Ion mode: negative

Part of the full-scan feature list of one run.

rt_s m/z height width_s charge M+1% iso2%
433 418.772 2.3e1 7 - - -
433 187.879 1.8e1 10 - - -
433 218.817 1.7e1 8 - - -
433 631.547 1.3e1 11 - - -
433 562.610 8.1e0 7 - - -
434 365.711 2.1e1 12 - - -
434 538.682 1.5e1 7 - - -
434 180.930 1.4e1 11 - - -
434 136.887 6.1e0 4 - - -
435 309.766 1.6e1 12 - - -
435 180.852 9.1e0 7 - - -
436 260.807 1.9e1 13 - - -
436 342.844 1.8e1 11 - - -
436 176.886 1.1e1 7 - - -
437 234.864 1.9e1 12 - - -
438 190.884 2.1e1 8 - - -
438 324.739 1.6e1 10 - - -
438 206.870 1.1e1 7 - - -
438 186.882 1.1e1 20 - - -
439 429.790 2.3e1 12 - - -
439 174.889 1.6e1 5 - - -
439 182.929 1.0e1 18 - - -
440 189.878 1.1e1 11 - - -
440 316.738 1.0e1 9 - - -
441 220.819 2.6e1 19 - - -
441 490.761 1.9e1 8 - - -
441 317.762 1.6e1 11 - - -
442 390.786 2.5e1 12 - - -
442 142.890 2.4e1 17 - - -
442 401.699 1.8e1 7 - - -
442 102.961 1.3e1 21 - - -
442 378.707 1.1e1 8 - - -
443 492.711 2.9e1 11 - - -
443 184.881 2.1e1 9 - - -
443 261.808 1.7e1 12 - - -
443 459.759 1.2e1 10 - - -
444 218.818 2.7e1 13 - - -
444 446.683 1.6e1 9 - - -
445 102.933 2.3e1 11 - - -
445 262.811 1.5e1 8 - - -
445 523.645 1.0e1 11 - - -
446 174.855 1.8e1 10 - - -
446 441.681 1.5e1 14 - - -
447 340.846 2.9e1 9 - - -
447 296.780 2.5e1 8 - - -
447 250.935 2.0e1 16 - - -
447 216.822 2.0e1 16 - - -
447 217.820 1.7e1 9 - - -
447 402.707 1.2e1 11 - - -
448 187.881 2.0e1 15 - - -
448 219.815 1.0e1 10 - - -
448 336.773 1.0e1 6 - - -
448 725.506 9.1e0 15 - - -
449 430.784 2.1e1 11 - - -
449 166.885 1.5e1 9 - - -
449 451.648 1.4e1 8 - - -
449 427.784 1.3e1 11 - - -
450 220.822 2.8e1 6 - - -
450 246.850 2.8e1 13 - - -
450 360.710 2.7e1 13 - - -
450 214.820 1.4e1 10 - - -
450 123.964 1.2e1 16 - - -
450 557.632 1.2e1 12 - - -
450 316.858 1.2e1 14 - - -
451 299.779 2.6e1 15 - - -
451 320.745 2.1e1 6 - - -
451 257.821 1.5e1 9 - - -
451 300.860 1.4e1 15 - - -
452 217.825 2.2e1 8 - - -
452 356.707 2.1e1 11 - - -
452 163.884 1.9e1 13 - - -
452 314.764 1.8e1 5 - - -
452 494.725 1.7e1 10 - - -
453 496.692 2.3e1 8 - - -
453 260.807 2.1e1 9 - - -
453 237.856 1.5e1 7 - - -
454 258.814 1.7e1 9 - - -
456 244.844 2.7e1 5 - - -
456 200.882 2.4e1 32 - - -
456 176.893 9.1e0 7 - - -
457 250.935 2.4e1 10 - - -
457 635.578 1.5e1 7 - - -
457 679.567 1.3e1 9 - - -
457 477.663 1.1e1 7 - - -
458 236.857 1.7e1 6 - - -
459 429.782 2.8e1 39 - - -
459 418.777 2.5e1 7 - - -
459 492.697 2.0e1 11 - - -
459 247.927 1.3e1 14 - - -
459 625.628 1.0e1 16 - - -
460 262.815 2.2e1 7 - - -
460 219.818 1.5e1 10 - - -
461 531.697 2.8e1 5 - - -
461 342.839 2.5e1 9 - - -
461 634.633 2.1e1 8 - - -
461 250.931 2.0e1 8 - - -
461 174.855 1.5e1 12 - - -
462 145.893 2.4e1 15 - - -
462 358.709 1.8e1 13 - - -
462 529.679 1.6e1 9 - - -
462 117.923 1.5e1 22 - - -
462 180.935 1.4e1 8 - - -
463 214.822 1.5e1 5 - - -
463 594.643 1.4e1 5 - - -
464 142.887 2.2e1 11 - - -
464 216.817 1.8e1 12 - - -
465 320.740 2.6e1 8 - - -
465 357.706 1.5e1 6 - - -
465 750.457 1.2e1 9 - - -
466 447.663 2.2e1 14 - - -
466 101.963 1.8e1 43 - - -
466 187.878 1.7e1 13 - - -
466 166.882 1.6e1 11 - - -
466 494.691 1.5e1 12 - - -
466 230.810 8.8e0 12 - - -
466 477.642 8.1e0 8 - - -
467 259.810 1.9e1 7 - - -
467 401.797 1.6e1 5 - - -
467 396.715 1.1e1 5 - - -
468 176.880 1.2e1 8 - - -
469 258.816 2.2e1 22 - - -
470 262.813 2.4e1 6 - - -
470 163.883 2.3e1 13 - - -
470 176.853 1.7e1 10 - - -
470 640.638 1.6e1 11 - - -
470 261.809 1.4e1 10 - - -
470 505.596 1.1e1 12 - - -
471 309.769 2.1e1 15 - - -
471 238.860 1.9e1 24 - - -
471 319.744 1.3e1 10 - - -
471 158.932 1.2e1 8 - - -
472 344.846 2.9e1 15 - - -
472 174.891 1.6e1 7 - - -
472 252.841 9.4e0 6 - - -
473 340.844 2.6e1 17 - - -
475 430.786 1.3e1 12 - - -
477 401.792 1.8e1 11 - - -
477 558.625 1.0e1 9 - - -
477 392.799 1.0e1 7 - - -
477 711.505 9.3e0 5 - - -
479 320.742 2.5e1 6 - - -
479 216.819 2.3e1 10 - - -
479 174.853 1.9e1 9 - - -
479 176.889 1.5e1 11 - - -
479 416.746 1.5e1 5 - - -
479 104.924 1.1e1 19 - - -
479 117.923 1.0e1 12 - - -
479 666.513 7.7e0 11 - - -
480 246.843 3.0e1 15 - - -
481 248.927 3.0e1 13 - - -
481 429.784 2.7e1 36 - - -
481 102.962 1.3e1 12 - - -
481 224.821 1.2e1 9 - - -
481 556.622 1.2e1 8 - - -
481 547.053 1.0e1 6 - - -
481 576.625 8.6e0 7 - - -
482 189.880 1.5e1 16 - - -
482 565.079 1.5e1 8 - - -
482 566.648 1.2e1 10 - - -
483 475.095 2.5e1 8 - - -
483 180.933 1.2e1 6 - - -
483 564.703 1.1e1 7 - - -
483 182.931 9.1e0 7 - - -
484 261.811 2.1e1 9 - - -
484 296.785 2.1e1 7 - - -
484 478.670 1.8e1 11 - - -
484 581.014 1.3e1 10 - - -
484 235.813 8.2e0 11 - - -
485 238.855 2.1e1 5 - - -
485 630.613 1.3e1 5 - - -
486 320.738 2.6e1 5 - - -
486 218.820 2.1e1 26 - - -
487 190.877 2.5e1 16 - - -
488 362.716 2.6e1 12 - - -
488 188.877 1.4e1 8 - - -
489 244.849 2.8e1 9 - - -
489 418.771 2.5e1 10 - - -
489 264.810 2.1e1 10 - - -
489 102.930 2.1e1 10 - - -
489 219.816 1.9e1 6 - - -
489 558.622 1.2e1 9 - - -
490 299.776 2.5e1 17 - - -
490 188.881 2.4e1 8 - - -
490 166.883 2.0e1 12 - - -
490 457.776 1.6e1 10 - - -
491 214.824 1.6e1 13 - - -
491 146.931 1.6e1 7 - - -
491 651.624 1.0e1 8 - - -
492 300.773 3.0e1 6 - - -
492 446.680 1.7e1 13 - - -
492 101.965 1.6e1 11 - - -
492 117.922 1.2e1 8 - - -
493 531.692 2.0e1 11 - - -
493 246.926 1.8e1 7 - - -
493 597.572 9.1e0 8 - - -
494 401.792 2.0e1 8 - - -
494 100.928 1.7e1 36 - - -
494 174.888 1.4e1 8 - - -
494 378.693 1.3e1 6 - - -
495 367.723 2.3e1 8 - - -
